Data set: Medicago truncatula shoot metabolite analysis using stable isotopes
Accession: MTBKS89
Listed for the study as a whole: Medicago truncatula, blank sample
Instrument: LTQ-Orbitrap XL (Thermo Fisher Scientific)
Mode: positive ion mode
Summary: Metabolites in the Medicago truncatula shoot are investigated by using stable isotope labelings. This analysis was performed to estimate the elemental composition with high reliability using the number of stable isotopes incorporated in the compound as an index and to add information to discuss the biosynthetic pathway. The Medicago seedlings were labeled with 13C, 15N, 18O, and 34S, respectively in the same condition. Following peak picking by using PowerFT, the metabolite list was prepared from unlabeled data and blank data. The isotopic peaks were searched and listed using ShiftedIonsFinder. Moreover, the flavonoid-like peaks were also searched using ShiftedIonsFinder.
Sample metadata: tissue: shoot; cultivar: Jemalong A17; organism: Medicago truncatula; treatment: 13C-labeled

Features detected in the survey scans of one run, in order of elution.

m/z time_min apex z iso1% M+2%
356.098 7.24 4.8e5 - - -
155.094 7.24 4.6e5 - - -
358.104 7.24 4.5e5 - - -
192.070 7.24 4.4e5 - - -
218.133 7.24 4.4e5 - - -
299.237 7.24 4.0e5 - - -
298.234 7.24 3.8e5 - - -
198.071 7.24 3.7e5 - - -
212.114 7.24 3.7e5 - - -
201.107 7.24 3.6e5 - - -
226.085 7.24 3.5e5 - - -
266.109 7.24 3.4e5 - - -
297.230 7.24 3.4e5 - - -
217.130 7.24 3.3e5 - - -
260.095 7.24 3.2e5 - - -
266.115 7.24 3.1e5 - - -
167.074 7.24 3.1e5 - - -
156.098 7.24 3.0e5 - - -
265.112 7.24 3.0e5 - - -
300.241 7.24 2.8e5 - - -
156.077 7.24 2.8e5 - - -
225.082 7.24 2.8e5 - - -
223.089 7.24 2.7e5 - - -
229.111 7.24 2.7e5 - - -
196.064 7.24 2.6e5 - - -
224.087 7.24 2.6e5 - - -
140.091 7.24 2.4e5 - - -
200.103 7.24 2.4e5 - - -
155.074 7.24 2.2e5 - - -
106.077 7.24 2.2e5 - - -
267.119 7.24 2.1e5 - - -
154.091 7.24 2.1e5 - - -
355.094 7.24 2.0e5 - - -
265.106 7.24 1.9e5 - - -
105.073 7.24 1.8e5 - - -
216.127 7.24 1.8e5 - - -
662.215 7.24 1.8e5 - - -
222.085 7.24 1.7e5 - - -
253.099 7.24 1.6e5 - - -
140.082 7.24 1.5e5 - - -
210.107 7.24 1.4e5 - - -
138.066 7.24 1.4e5 - - -
124.087 7.24 1.3e5 - - -
453.152 7.24 1.3e5 - - -
123.084 7.24 1.3e5 - - -
305.136 7.24 1.3e5 - - -
188.620 7.24 1.2e5 - - -
133.059 7.24 1.2e5 - - -
276.175 7.24 1.2e5 - - -
351.161 7.27 4.0e5 - - -
197.067 7.27 3.9e5 - - -
181.100 7.27 3.6e5 - - -
350.158 7.27 3.6e5 - - -
352.165 7.27 3.1e5 - - -
180.096 7.27 2.6e5 - - -
349.155 7.27 2.6e5 - - -
167.093 7.27 2.5e5 - - -
348.151 7.27 1.6e5 - - -
345.080 7.27 1.5e5 - - -
361.053 7.27 1.4e5 - - -
367.156 7.27 1.2e5 - - -
273.192 7.29 5.9e5 1 23 13
278.209 7.29 3.4e5 - - -
225.157 7.29 1.6e5 - - -
279.213 7.29 1.5e5 - - -
223.150 7.29 1.4e5 - - -
219.136 7.29 1.3e5 - - -
132.113 7.29 1.2e5 - - -
135.114 7.32 3.4e5 - - -
134.111 7.32 2.6e5 - - -
277.206 7.32 2.4e5 - - -
224.153 7.32 1.9e5 - - -
112.087 7.32 1.9e5 - - -
133.108 7.32 1.5e5 - - -
276.203 7.32 1.3e5 - - -
141.079 7.34 5.5e5 - - -
140.075 7.34 4.4e5 - - -
294.204 7.34 2.8e5 - - -
293.201 7.34 1.9e5 - - -
295.207 7.34 1.8e5 - - -
296.211 7.34 1.5e5 - - -
139.072 7.34 1.3e5 - - -
292.197 7.34 1.3e5 - - -
135.103 7.36 5.4e5 - - -
130.086 7.36 5.4e5 1 15 14
134.100 7.36 2.7e5 - - -
196.147 7.36 2.3e5 - - -
197.150 7.36 1.8e5 - - -
133.096 7.36 1.6e5 - - -
195.144 7.36 1.6e5 - - -
283.140 7.36 1.2e5 - - -
119.090 7.39 3.1e5 - - -
152.071 7.44 1.6e5 - - -
153.074 7.44 1.3e5 - - -
171.149 7.46 4.7e5 1 10 -
208.191 7.49 1.5e5 - - -
136.071 7.54 5.6e5 - - -
235.181 7.68 1.5e5 1 16 -
150.122 7.89 5.1e5 - - -
195.088 8.01 6.5e5 - - -
211.097 8.01 1.6e5 - - -
218.133 8.25 2.3e5 - - -
223.089 8.25 2.1e5 1 10 -
222.085 8.25 1.8e5 - - -
217.130 8.25 1.7e5 - - -
201.107 8.25 1.2e5 - - -
122.100 8.31 4.4e5 - - -
118.086 8.31 1.7e5 1 16 -
121.096 8.31 1.6e5 - - -
317.122 8.35 3.1e5 - - -
316.118 8.35 2.4e5 - - -
318.125 8.35 2.1e5 - - -
315.115 8.35 1.2e5 - - -
315.228 8.38 5.8e5 - - -
154.061 8.38 2.3e5 - - -
260.144 8.38 1.7e5 - - -
263.154 8.38 1.6e5 - - -
262.151 8.38 1.5e5 - - -
326.194 8.41 1.2e5 - - -
125.986 8.54 2.9e5 - - -
155.075 8.71 5.1e5 - - -
195.088 8.74 6.2e5 - - -
154.072 8.81 3.6e5 - - -
146.093 8.81 1.4e5 1 14 -
153.069 8.81 1.4e5 - - -
125.986 8.91 3.1e5 - - -
155.075 8.94 3.9e5 - - -
202.180 8.98 2.7e5 1 13 -
343.171 8.98 1.3e5 - - -
338.154 9.01 2.5e5 1 11 6
345.178 9.01 1.9e5 - - -
344.175 9.01 1.8e5 - - -
346.181 9.01 1.2e5 - - -
238.075 9.01 1.2e5 - - -
315.612 9.15 1.6e5 - - -
229.085 9.19 1.9e5 - - -
316.114 9.19 1.9e5 1 29 -
228.081 9.19 1.8e5 - - -
316.615 9.19 1.3e5 2 43 -
262.159 9.26 2.0e5 - - -
265.170 9.26 1.5e5 - - -
264.166 9.26 1.4e5 - - -
436.343 9.30 4.1e5 - - -
245.133 9.30 1.7e5 - - -
261.156 9.30 1.3e5 - - -
248.143 9.34 1.4e5 - - -
195.088 9.37 6.4e5 - - -
216.081 9.37 2.9e5 - - -
215.078 9.37 2.8e5 - - -
221.037 9.37 2.1e5 - - -
220.033 9.37 2.1e5 - - -
214.074 9.37 1.8e5 - - -
219.030 9.37 1.3e5 - - -
392.288 9.40 1.2e5 - - -
206.086 9.50 6.5e5 - - -
320.201 9.56 4.1e5 1 7 -
319.198 9.56 3.5e5 - - -
205.082 9.56 3.3e5 - - -
230.074 9.56 3.2e5 1 4 -
318.195 9.56 1.9e5 - - -
229.071 9.56 1.5e5 - - -
195.088 9.59 6.2e5 - - -
125.986 9.59 3.2e5 - - -
137.074 9.77 6.0e5 - - -
125.986 9.94 3.7e5 1 3 -
136.071 9.97 2.7e5 - - -
171.992 9.97 1.3e5 - - -
130.098 10.04 2.4e5 1 17 14
146.092 10.11 4.1e5 - - -
155.094 10.15 2.1e5 - - -
158.117 10.15 2.1e5 - - -
150.078 10.15 1.9e5 - - -
156.098 10.15 1.8e5 - - -
130.965 10.15 1.5e5 - - -
154.091 10.15 1.4e5 - - -
150.106 10.18 6.5e5 1 3 -
149.103 10.18 4.7e5 - - -
132.113 10.18 1.4e5 - - -
357.101 10.21 4.2e5 - - -
303.203 10.21 3.8e5 1 22 -
151.062 10.21 3.3e5 - - -
356.097 10.21 2.9e5 - - -
138.049 10.21 2.8e5 - - -
358.104 10.21 2.8e5 - - -
152.065 10.21 2.8e5 - - -
137.045 10.21 2.3e5 - - -
295.180 10.21 2.1e5 - - -
157.071 10.21 1.6e5 - - -
294.177 10.21 1.5e5 - - -
307.152 10.21 1.5e5 - - -
225.157 10.21 1.5e5 - - -
278.153 10.21 1.3e5 - - -
296.183 10.21 1.3e5 - - -
108.066 10.21 1.3e5 - - -
355.094 10.21 1.3e5 - - -
150.058 10.21 1.2e5 - - -
315.115 10.23 5.3e5 - - -
157.074 10.23 4.5e5 - - -
263.154 10.23 3.6e5 - - -
262.150 10.23 3.4e5 - - -
